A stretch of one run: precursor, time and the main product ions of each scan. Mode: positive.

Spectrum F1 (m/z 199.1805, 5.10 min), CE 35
strong (>30%): 158.0003 181.1404 100.0632
medium (5-30%): 153.1858 117.1212 163.1001 126.9653 111.1187 123.0697 157.1235 183.9192
weak (<5%): 139.1010

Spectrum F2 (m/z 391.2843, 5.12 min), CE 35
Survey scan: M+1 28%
strong (>30%): 149.0486 278.9546
medium (5-30%): 166.9755 259.8806
weak (<5%): 150.0630

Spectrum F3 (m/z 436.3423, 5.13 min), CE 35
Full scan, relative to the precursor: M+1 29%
strong (>30%): 390.8975

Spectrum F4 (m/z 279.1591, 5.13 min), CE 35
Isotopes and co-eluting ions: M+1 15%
strong (>30%): 204.8703
medium (5-30%): 149.1420 238.0051 261.0409 201.0989 167.1113 235.0457 263.1127
weak (<5%): 255.7522 221.1742 223.2113

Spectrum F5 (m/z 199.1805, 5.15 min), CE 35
strong (>30%): 157.9454 74.0749 181.0996 100.0568
medium (5-30%): 126.8620 184.0448 171.1529 163.1984 153.1302
weak (<5%): 178.9105 155.0262 123.0827

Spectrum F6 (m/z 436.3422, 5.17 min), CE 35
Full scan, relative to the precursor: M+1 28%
strong (>30%): 390.9730

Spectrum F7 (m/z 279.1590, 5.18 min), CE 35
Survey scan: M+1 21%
strong (>30%): 204.8779 238.0438
medium (5-30%): 149.0618 201.1429 261.0188 167.0386 255.8198 235.1488
weak (<5%): 233.2336 263.2440 219.1857

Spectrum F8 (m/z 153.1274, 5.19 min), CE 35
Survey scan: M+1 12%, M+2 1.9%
strong (>30%): 135.0639 109.1399 95.1021
medium (5-30%): 111.0064 125.0526 107.0428 112.0038 126.0076
weak (<5%): 97.0350 81.0707

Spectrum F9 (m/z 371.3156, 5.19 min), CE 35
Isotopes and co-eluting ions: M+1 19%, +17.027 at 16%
strong (>30%): 259.0418 146.9992 355.0226 129.1053 240.8227
medium (5-30%): 325.0331 353.0195 330.1053 111.0825 258.0026 239.9003
weak (<5%): 336.0189 326.0633

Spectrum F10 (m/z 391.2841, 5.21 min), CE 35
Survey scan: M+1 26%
strong (>30%): 148.9907 278.9426
medium (5-30%): 166.9946
weak (<5%): 280.0541 150.1573

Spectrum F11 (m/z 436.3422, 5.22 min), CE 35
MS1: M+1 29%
strong (>30%): 390.9323

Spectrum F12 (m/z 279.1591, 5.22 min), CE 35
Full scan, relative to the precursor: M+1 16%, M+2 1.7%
strong (>30%): 204.8207 237.9626
medium (5-30%): 148.9770 201.1649 261.0640 167.0845
weak (<5%): 235.0473 237.2848 251.1459

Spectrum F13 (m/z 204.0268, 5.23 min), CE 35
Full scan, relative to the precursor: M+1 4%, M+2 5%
strong (>30%): 163.0146
medium (5-30%): 181.0402 187.0644

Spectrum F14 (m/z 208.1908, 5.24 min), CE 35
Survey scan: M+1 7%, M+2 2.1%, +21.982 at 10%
strong (>30%): 167.0048 189.9472
medium (5-30%): 180.0874 193.0112 191.0927 162.0854 184.9739 188.2190 167.9530 151.0634
weak (<5%): 185.8918 194.1747 146.1924 148.1576 196.2416 152.1608 196.8673 108.1342

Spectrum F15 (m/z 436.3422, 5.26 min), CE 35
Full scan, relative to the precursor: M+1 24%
strong (>30%): 391.0121
medium (5-30%): 390.3948

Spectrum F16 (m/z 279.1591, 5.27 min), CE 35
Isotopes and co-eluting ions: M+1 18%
strong (>30%): 204.9961 237.9311 149.1760
medium (5-30%): 167.0676 204.2246 201.1814 261.3244 233.1055 237.2650
weak (<5%): 255.7563 221.0798 193.0218 235.2155

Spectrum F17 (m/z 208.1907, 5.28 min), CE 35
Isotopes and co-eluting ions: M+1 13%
strong (>30%): 166.9910 189.8284 185.0922
medium (5-30%): 166.1108 138.0673 152.1910 162.0562 193.1418 180.0459 164.9650 124.1579 187.9492 187.0736 126.1197
weak (<5%): 148.9585 145.0378

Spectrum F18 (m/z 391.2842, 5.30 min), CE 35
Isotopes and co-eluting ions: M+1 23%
strong (>30%): 149.0062 278.9278
medium (5-30%): 167.0546 150.1198
weak (<5%): 259.7213

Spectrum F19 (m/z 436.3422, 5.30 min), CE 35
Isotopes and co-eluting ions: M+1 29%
strong (>30%): 391.0697
medium (5-30%): 390.4449

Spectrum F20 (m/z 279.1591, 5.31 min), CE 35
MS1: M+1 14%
strong (>30%): 204.8127 237.8234
medium (5-30%): 149.1440 201.1174 261.0042 167.0528
weak (<5%): 221.0899 235.2177

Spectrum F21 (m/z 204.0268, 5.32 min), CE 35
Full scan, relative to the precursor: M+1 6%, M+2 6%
strong (>30%): 163.0075
medium (5-30%): 180.9702 186.8895

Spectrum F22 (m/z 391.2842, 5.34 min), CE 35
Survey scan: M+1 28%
strong (>30%): 149.0700 278.9056
medium (5-30%): 166.9552 259.8795
weak (<5%): 345.2929 259.1647

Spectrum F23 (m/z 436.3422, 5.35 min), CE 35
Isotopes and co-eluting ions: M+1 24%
strong (>30%): 391.1488
medium (5-30%): 390.4214
weak (<5%): 278.9504

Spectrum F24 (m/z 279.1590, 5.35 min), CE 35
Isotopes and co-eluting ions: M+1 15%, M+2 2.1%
strong (>30%): 204.9142 238.0009 148.9948
medium (5-30%): 260.9730 201.1144 167.0821 237.1456 233.0356
weak (<5%): 251.0219 235.0992 223.1424

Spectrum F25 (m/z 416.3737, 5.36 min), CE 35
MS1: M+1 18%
strong (>30%): 371.0868 369.8849
medium (5-30%): 398.9054 308.8953 413.8864 401.6923 341.3098 392.7196
weak (<5%): 397.9734 311.8708 374.8170

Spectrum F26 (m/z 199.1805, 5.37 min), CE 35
strong (>30%): 74.0100 158.0212 181.0889
medium (5-30%): 153.0605 163.1915 171.1749 143.1180
weak (<5%): 155.1129 127.0127 176.0162 121.1478

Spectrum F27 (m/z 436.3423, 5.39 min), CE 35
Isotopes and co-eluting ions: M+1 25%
strong (>30%): 391.0382
medium (5-30%): 390.2218
weak (<5%): 149.1416

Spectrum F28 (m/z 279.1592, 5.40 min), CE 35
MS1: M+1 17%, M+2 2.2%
strong (>30%): 204.8966 237.9149
medium (5-30%): 149.0591 261.0800 201.0701 167.0812
weak (<5%): 233.0270 255.8615

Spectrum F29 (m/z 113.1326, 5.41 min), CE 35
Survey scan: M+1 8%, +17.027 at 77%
strong (>30%): 95.1233 91.9286
medium (5-30%): 85.0458 71.0107
weak (<5%): 83.0825

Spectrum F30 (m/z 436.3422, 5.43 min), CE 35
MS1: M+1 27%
strong (>30%): 391.1047
medium (5-30%): 390.3224

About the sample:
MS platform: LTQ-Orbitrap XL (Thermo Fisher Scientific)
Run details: a blank or control run
Data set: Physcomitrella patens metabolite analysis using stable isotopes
